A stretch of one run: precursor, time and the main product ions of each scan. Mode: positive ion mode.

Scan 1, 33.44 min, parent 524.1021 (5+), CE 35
582.9644	999
549.8836	479
620.7397	262
465.7975	197
437.4470	183
1987.8171	123
758.5605	123
550.6016	92
430.4078	82
506.7748	77
412.7180	76
644.5124	72
658.7252	72
426.0235	70

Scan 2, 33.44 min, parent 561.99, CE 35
512.1129	999
550.6033	575
552.6381	507
518.4144	370
524.5158	362
506.1136	176
467.3124	149
488.4969	144
519.3110	131
423.3885	124
496.2415	114
543.5184	106
301.1489	105
548.0920	101

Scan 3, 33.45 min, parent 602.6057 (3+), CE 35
822.0815	999
821.4407	851
591.1113	808
765.2377	246
681.7164	110
830.4328	108
578.1981	102
812.4375	89
585.4771	87
707.9937	85
769.4899	80
672.4500	80
721.2648	75
590.4443	74

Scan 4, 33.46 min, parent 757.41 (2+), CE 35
659.4656	999
699.5684	886
562.3755	853
622.1450	735
408.3434	617
951.6379	599
561.4142	454
1048.7002	452
407.3597	446
660.5539	399
698.8743	363
1259.6323	325
1049.6494	300
563.2913	299

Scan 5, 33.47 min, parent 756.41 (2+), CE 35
561.3334	999
658.4111	985
407.3016	934
659.5092	755
621.6306	615
699.2560	594
1047.6873	560
950.5665	539
698.4717	479
1257.7260	415
951.6973	362
464.3648	345
562.4214	342
408.2988	287

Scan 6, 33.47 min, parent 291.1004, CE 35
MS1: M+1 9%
161.9372	999
170.0654	502
144.9711	210
273.0531	142
274.1599	98
245.1967	46
234.1063	34
229.1522	24
187.9333	10

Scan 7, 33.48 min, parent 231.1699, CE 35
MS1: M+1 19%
71.8951	999
213.0850	746
132.0192	728
185.1259	708
202.9662	44
185.9337	25
189.8920	15
145.1413	12

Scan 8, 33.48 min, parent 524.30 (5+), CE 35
583.0322	999
549.9717	853
620.8026	323
1962.1067	236
437.4228	227
465.7299	221
412.7418	156
426.0513	150
758.4802	138
577.1047	124
436.7039	107
515.2996	72
494.0825	69
427.8613	67

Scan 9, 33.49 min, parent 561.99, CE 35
512.1199	999
552.9230	436
524.4516	433
518.0829	347
518.8316	314
550.9815	304
550.3719	280
548.2375	177
488.7446	170
503.1920	165
549.4516	150
543.0949	145
301.1315	114
423.3885	103

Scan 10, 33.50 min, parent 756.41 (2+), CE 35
658.4260	999
561.3745	846
407.2662	791
698.6936	674
659.4454	586
950.6216	468
621.6600	435
562.4024	345
1047.6399	269
464.3132	239
408.2721	239
951.6855	235
1048.6548	209
573.2094	204

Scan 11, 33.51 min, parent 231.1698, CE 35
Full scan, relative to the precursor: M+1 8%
71.9199	999
213.0895	853
132.0368	715
185.0326	689
85.9780	25
145.0131	21
209.7631	11

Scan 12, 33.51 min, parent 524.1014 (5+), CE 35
583.1000	999
549.9614	503
620.7283	255
465.8011	210
437.4951	173
758.4677	136
494.3083	108
576.9112	91
412.8156	85
430.5997	84
1987.8534	77
431.8588	70
515.4151	61
658.8345	59

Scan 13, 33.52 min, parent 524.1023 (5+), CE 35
583.0598	999
549.9614	458
412.7488	254
1967.8907	244
437.4161	241
465.7484	218
620.7092	202
758.5366	140
576.9713	116
739.7889	94
426.1712	90
777.6065	82
854.5483	81
515.3001	76

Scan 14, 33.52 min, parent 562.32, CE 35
512.1907	999
518.5436	473
524.9130	423
524.2800	370
550.2184	293
550.9961	272
488.8470	190
552.4885	186
501.8122	151
544.2155	136
494.4647	131
507.9831	125
388.2002	123
460.4019	110

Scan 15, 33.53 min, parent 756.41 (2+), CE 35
658.4382	999
561.4003	971
698.7383	928
407.3895	862
659.4808	696
950.6025	417
621.6146	326
1047.6853	281
562.3585	273
408.3344	265
464.3260	198
446.3118	192
310.2231	186
1257.6910	180

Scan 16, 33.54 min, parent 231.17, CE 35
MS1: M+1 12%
71.9042	999
185.0773	842
131.9161	836
213.0029	769
140.9631	35
202.9319	35
120.1207	26
186.0524	25
85.8983	18
209.9491	11
183.0181	11
191.0110	10

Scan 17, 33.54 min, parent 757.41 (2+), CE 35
659.4473	999
562.3526	782
408.2662	713
698.9312	610
951.5783	563
561.4320	562
699.6354	532
660.4525	517
407.2380	482
621.8315	457
1258.5370	399
1048.5944	309
747.6927	303
670.5757	282

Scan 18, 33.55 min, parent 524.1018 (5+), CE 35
582.9389	999
549.9116	753
620.7285	453
437.4614	258
583.6218	242
1933.1874	242
758.5638	191
734.1145	172
465.7109	165
1964.4172	149
426.0260	120
436.4072	118
515.2217	110
494.1276	101

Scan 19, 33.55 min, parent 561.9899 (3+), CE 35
776.8001	999
692.7726	544
511.9510	420
552.7411	359
777.6136	269
649.0458	233
737.6616	221
524.4227	211
550.7263	209
518.9952	208
693.8076	172
544.3038	160
786.1727	159
767.9526	145

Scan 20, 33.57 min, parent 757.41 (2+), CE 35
659.4602	999
562.3996	631
699.5557	628
561.4105	461
408.3431	456
951.5692	407
407.2861	400
1048.7416	385
660.4954	379
698.9545	374
747.6721	323
621.7614	260
1258.7040	226
622.4496	223

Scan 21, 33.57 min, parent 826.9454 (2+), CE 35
1103.6215	999
550.3853	599
1104.6212	364
769.5034	268
743.1806	257
551.3636	185
770.1828	138
898.5764	138
561.4730	135
995.6064	130
692.5631	127
644.1668	115
791.7991	95
1092.5427	94

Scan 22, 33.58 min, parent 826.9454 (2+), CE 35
1103.6072	999
550.4061	623
1104.6001	601
769.6661	394
551.4015	234
693.2525	202
898.6229	166
658.4755	136
995.5958	131
692.4462	127
1105.7137	123
791.6248	118
1092.5660	111
561.5298	111

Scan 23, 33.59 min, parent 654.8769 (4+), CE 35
620.7817	999
583.1061	926
1983.9291	767
1912.1010	740
549.9736	343
873.8848	270
1958.1760	258
701.6609	225
758.5200	214
815.3512	199
646.9448	147
777.2313	129
871.6843	115
739.6169	105

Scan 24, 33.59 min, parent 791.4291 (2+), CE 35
1354.7955	999
1355.8320	490
734.0466	404
656.9550	375
1103.6470	288
1118.7849	259
734.6666	210
1021.6772	201
1006.6459	175
561.4128	172
464.3514	143
367.3551	143
1022.6385	114
742.9996	107

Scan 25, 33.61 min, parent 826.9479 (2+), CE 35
1103.6398	999
550.4053	640
1104.5968	386
769.7736	239
692.7128	227
898.6990	219
743.2189	190
995.6179	169
561.3399	152
644.0287	108
551.3950	105
464.3320	100
741.3635	100
755.4478	95

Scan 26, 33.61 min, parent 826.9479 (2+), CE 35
1103.6748	999
550.3871	787
1104.6494	602
769.7504	490
743.1677	262
692.6573	251
898.5906	183
551.5061	165
561.4123	150
1286.6886	133
995.5772	120
1105.6521	119
644.2737	101
755.6187	97

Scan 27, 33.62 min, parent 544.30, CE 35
421.1638	999
526.1686	472
393.2004	378
535.5281	173
479.0334	158
279.0013	149
439.3257	129
482.2151	125
518.1590	89
408.1063	75
508.1865	69
534.6725	67
490.0869	58
308.0629	41

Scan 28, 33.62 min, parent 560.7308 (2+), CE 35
542.1577	999
676.4882	982
432.3122	941
766.6485	865
543.1066	685
671.1965	648
717.2850	516
246.2662	495
857.2944	424
427.1724	397
928.3818	271
544.3315	259
747.6608	237
551.1485	232

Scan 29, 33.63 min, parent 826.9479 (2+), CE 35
1103.6556	999
550.3851	711
1104.6147	539
769.7208	273
551.4216	205
743.2198	183
898.5389	182
693.2268	176
1105.6694	169
995.5637	134
1189.8026	125
755.4589	121
561.4035	112
770.7469	108

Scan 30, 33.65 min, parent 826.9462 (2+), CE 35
1103.5704	999
550.3898	659
1104.5940	377
769.6175	323
692.6712	252
743.1423	245
898.5691	179
995.5886	132
561.3998	110
1286.8180	107
464.2809	92
1189.6827	88
658.3427	81
551.5214	80

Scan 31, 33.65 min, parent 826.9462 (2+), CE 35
1103.6492	999
550.3661	625
1104.5801	559
769.8828	464
551.4557	263
995.5489	255
743.2590	239
1189.6401	226
898.6311	221
561.4220	205
770.7395	197
658.4670	172
791.8290	170
1105.6006	163

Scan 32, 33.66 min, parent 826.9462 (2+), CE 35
1103.5811	999
550.4133	794
1104.6769	677
769.7716	384
692.7289	370
551.5123	312
1105.6434	256
743.6252	222
898.6565	198
561.4103	167
995.6436	160
1286.7815	155
899.5710	139
755.4435	136

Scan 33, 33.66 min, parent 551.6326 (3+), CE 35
769.7255	999
692.6545	546
734.2523	511
513.5489	343
429.6312	329
743.2137	280
770.4960	146
461.7391	136
644.2320	122
397.2037	121
693.6194	116
489.9789	86
462.4923	85
735.1727	78

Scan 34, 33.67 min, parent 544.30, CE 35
421.1370	999
393.2484	457
526.2977	343
535.5873	191
439.3337	154
479.2005	135
279.1119	80
408.3181	78
482.0751	69
518.1380	62
534.6487	61
532.0836	55
490.6671	45
502.3549	42

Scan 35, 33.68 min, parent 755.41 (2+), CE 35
658.4697	999
407.2636	668
561.3815	553
950.6543	285
698.4993	223
1047.7041	171
1257.6890	165
310.2074	140
621.4727	139
446.3194	132
737.5129	108
349.3521	99
464.3058	81
1144.6492	79

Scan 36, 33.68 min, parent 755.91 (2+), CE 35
658.4059	999
407.2336	747
561.3762	690
698.6877	492
950.5552	469
659.4009	304
464.3740	205
562.4515	204
1047.7028	193
446.2889	164
951.5557	157
310.2039	132
737.5366	112
543.3718	109

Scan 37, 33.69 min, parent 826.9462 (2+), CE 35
1103.6133	999
550.4157	707
1104.6223	565
769.7355	360
692.6673	290
743.1396	220
551.5296	219
898.6047	205
995.6140	189
1105.7119	149
899.6856	122
561.4329	107
644.2258	102
755.5093	98

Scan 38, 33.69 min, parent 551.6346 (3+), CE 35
769.6623	999
692.6629	581
734.2020	507
461.9960	291
513.5352	249
644.1365	205
429.5466	187
742.9481	177
397.3373	118
743.5609	85
489.8764	48
367.3800	45
741.0831	41
522.1204	41

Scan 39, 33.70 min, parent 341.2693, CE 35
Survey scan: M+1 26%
205.0831	999
191.1955	804
244.2542	143
217.1678	138
203.1875	100
165.0868	84
189.0795	75
227.2338	57
207.1717	54
122.1049	40
150.9362	36
236.1662	34
120.0009	34
224.2312	29

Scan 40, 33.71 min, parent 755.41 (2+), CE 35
658.4783	999
407.2660	752
561.4138	666
698.5092	396
950.7593	291
1257.7228	243
1047.7601	204
852.5949	190
621.4214	170
464.3044	163
446.4252	153
901.4885	149
310.2156	142
1144.6333	135

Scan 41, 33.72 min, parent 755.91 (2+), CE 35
658.4475	999
561.3548	765
407.2912	702
950.6075	458
1047.6462	387
698.3877	380
659.4838	373
621.5900	315
699.0032	246
464.3215	209
1257.6830	184
951.6821	183
562.3391	172
1144.6941	159

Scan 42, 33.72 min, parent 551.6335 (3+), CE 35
769.7245	999
734.2624	676
692.7504	672
429.7805	492
743.1686	439
462.1073	342
513.5175	325
644.1247	250
770.6617	142
397.3395	115
490.0227	93
494.3170	93
522.2658	72
741.2830	70

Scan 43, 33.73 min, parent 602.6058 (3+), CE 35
821.6428	999
591.0268	437
765.2737	155
830.6367	62
764.5368	42
624.1285	39
708.2659	37
585.0853	36
717.1269	31
812.6014	30
672.4459	30
681.5176	29
559.6304	25
565.4131	25

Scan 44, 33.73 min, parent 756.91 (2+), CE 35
698.7775	999
950.5998	828
659.4506	548
561.4052	544
562.3295	480
1047.6254	422
951.6210	375
622.0793	358
408.2402	330
1048.5912	315
464.2881	308
621.4390	282
407.3386	281
699.5438	259

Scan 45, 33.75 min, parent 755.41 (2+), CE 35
658.4794	999
561.4711	567
407.3613	555
698.5239	350
950.1248	232
950.8152	200
464.3690	180
1257.7485	165
1047.6292	144
852.6871	143
1144.7661	141
310.1578	124
737.5673	114
349.2803	110

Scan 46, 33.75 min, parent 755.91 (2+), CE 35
658.4140	999
561.3870	807
407.2822	754
698.6677	584
950.6590	496
621.6484	463
659.4233	387
1047.6252	329
949.9653	240
446.2985	210
464.2969	206
1257.7002	196
670.0998	174
573.0128	174

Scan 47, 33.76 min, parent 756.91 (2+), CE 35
698.7661	999
950.6125	651
659.4230	597
561.3983	490
621.6310	437
951.6135	388
562.3720	378
1047.6345	350
1048.6368	309
408.2791	303
1258.7394	290
464.2777	246
699.6613	240
1257.6537	238

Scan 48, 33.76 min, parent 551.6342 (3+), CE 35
769.7149	999
734.2538	621
692.5686	415
743.1843	379
462.0599	309
429.6856	286
513.5127	265
644.1344	237
693.1788	227
397.3871	148
489.9023	83
770.6121	82
494.3016	65
367.2126	60

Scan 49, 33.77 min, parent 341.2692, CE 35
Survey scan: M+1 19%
205.1325	999
191.1052	850
217.2446	136
165.0607	106
244.1570	96
203.1051	95
207.2393	75
189.1460	49
236.2513	48
324.1122	41
270.2828	38
201.0887	37
177.1933	35
135.0860	29

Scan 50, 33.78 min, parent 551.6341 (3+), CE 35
769.6475	999
692.7101	659
734.1892	545
743.1513	401
429.5886	292
513.5352	272
462.0265	177
643.9053	156
397.2904	124
494.4299	77
489.7963	67
270.2377	63
367.2194	61
644.5959	60

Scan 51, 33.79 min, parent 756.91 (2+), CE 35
698.7979	999
950.6311	657
621.7690	623
659.4514	565
561.3954	524
1047.5980	396
562.4127	390
951.6321	325
699.6104	311
1257.6949	292
1048.6460	279
1258.6520	265
464.3296	262
407.2944	256

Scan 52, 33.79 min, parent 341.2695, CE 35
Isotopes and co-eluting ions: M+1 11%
205.1737	999
191.0729	632
244.2434	161
217.1633	145
165.0552	67
120.0186	53
207.2343	48
227.0343	47
236.2838	41
222.1309	40
122.0545	39
332.9204	37
148.0234	37
149.1366	30

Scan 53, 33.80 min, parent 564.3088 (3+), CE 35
746.9710	999
747.6197	792
738.1610	320
639.1819	296
689.6451	100
632.1177	66
415.2242	50
787.8185	46
762.0870	45
613.2891	43
660.3069	41
199.0660	38
553.5689	37
690.8522	37

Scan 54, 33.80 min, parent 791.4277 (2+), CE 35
1354.7057	999
1355.7135	529
733.9538	331
657.2460	319
1118.7529	188
561.3527	188
1021.6504	174
734.6581	167
1103.6002	155
1215.7225	120
1006.4174	118
1022.7534	114
479.3524	106
864.0224	93

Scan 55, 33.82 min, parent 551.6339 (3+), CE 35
769.6946	999
692.6707	646
734.1717	593
743.1479	399
462.0300	351
429.6437	283
644.1160	270
513.4442	254
397.3848	135
489.9040	106
494.4034	97
367.2722	41
270.0256	40
685.4682	40

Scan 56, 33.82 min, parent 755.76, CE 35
658.4009	999
561.3937	871
407.3167	813
698.4689	537
717.5064	361
621.5098	339
464.2960	313
659.5833	294
367.2196	196
699.0846	192
446.4218	178
666.0692	167
349.2424	158
310.2778	155

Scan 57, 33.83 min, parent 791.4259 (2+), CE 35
1354.9264	999
657.1674	956
1355.8975	898
734.3242	361
887.1684	354
1118.8315	349
1021.7256	327
773.2097	325
953.6982	290
608.7519	271
464.4658	269
725.6943	252
1216.8530	237
367.4512	235

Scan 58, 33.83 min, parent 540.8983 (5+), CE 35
602.2825	999
672.4351	815
585.8708	540
1965.8186	419
1997.0897	275
504.6174	241
594.8179	103
1990.2279	92
724.8657	87
452.0229	84
531.5233	78
344.2930	77
1824.3595	73
528.3387	73

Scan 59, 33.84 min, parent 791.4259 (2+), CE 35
1354.7295	999
1355.6683	616
734.0989	464
1356.3599	397
1021.6455	327
608.6530	322
1022.7507	313
561.4949	287
657.0264	285
759.7244	237
562.4221	235
1104.9832	227
736.8665	186
559.8353	165

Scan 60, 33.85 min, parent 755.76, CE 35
658.4318	999
561.3798	893
407.2485	765
698.3983	464
717.4130	355
464.3265	333
621.5770	302
659.4534	213
446.3453	168
367.3331	168
633.5154	150
572.8627	146
562.4774	139
310.2729	127

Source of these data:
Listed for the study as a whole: food metagenome, blank sample
Mass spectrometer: LTQ-FT (Thermo Fisher Scientific)
This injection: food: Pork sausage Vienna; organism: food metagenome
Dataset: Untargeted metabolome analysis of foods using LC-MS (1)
